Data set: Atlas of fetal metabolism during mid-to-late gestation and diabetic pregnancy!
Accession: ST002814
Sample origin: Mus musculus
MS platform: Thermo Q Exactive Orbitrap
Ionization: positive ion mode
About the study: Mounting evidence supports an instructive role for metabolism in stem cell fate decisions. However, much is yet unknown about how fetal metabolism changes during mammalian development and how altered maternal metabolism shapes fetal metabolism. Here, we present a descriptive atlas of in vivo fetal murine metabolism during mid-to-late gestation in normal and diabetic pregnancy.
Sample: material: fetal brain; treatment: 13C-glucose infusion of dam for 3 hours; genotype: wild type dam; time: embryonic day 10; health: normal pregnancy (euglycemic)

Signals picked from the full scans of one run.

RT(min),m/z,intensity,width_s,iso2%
17.71,508.7936,5.1e3,14,-
17.77,276.8310,4.8e4,21,-
17.77,212.1261,3.0e4,18,-
17.77,338.8311,2.8e4,21,-
17.77,232.8414,2.7e4,21,-
17.77,376.7867,2.5e4,21,-
17.77,340.8292,2.0e4,32,-
17.77,314.7866,1.9e4,21,-
17.77,438.7873,1.3e4,18,-
17.77,320.8361,1.2e4,29,-
17.77,476.7430,8.9e3,15,-
17.77,378.7848,8.3e3,15,-
17.77,336.8098,8.3e3,18,-
17.77,234.8394,6.9e3,15,-
17.77,360.8281,5.8e3,29,-
17.77,177.8784,5.7e3,18,-
17.77,402.7813,5.1e3,15,-
17.77,176.9379,4.7e3,18,-
17.77,440.7467,4.2e3,14,-
17.83,172.9192,2.1e4,29,-
17.83,250.8429,1.8e4,29,-
17.83,238.8906,1.7e4,36,-
17.83,356.8034,1.3e4,29,-
17.83,254.8643,1.2e4,21,-
17.83,422.7751,1.1e4,32,-
17.83,438.7500,9.6e3,21,-
17.83,290.8314,9.5e3,18,-
17.83,212.8516,9.0e3,25,-
17.83,504.7194,7.8e3,18,-
17.83,332.7881,6.8e3,18,-
17.83,372.7781,6.1e3,14,-
17.83,236.8628,5.9e3,18,-
17.83,212.9115,5.0e3,18,-
17.83,544.7138,4.9e3,21,-
17.83,260.8984,4.7e3,18,-
17.83,177.0544,4.5e3,79,-
17.89,212.1763,4.2e4,50,-
17.89,152.9200,2.8e4,29,-
17.89,194.8767,2.4e4,29,-
17.89,274.8577,1.9e4,29,-
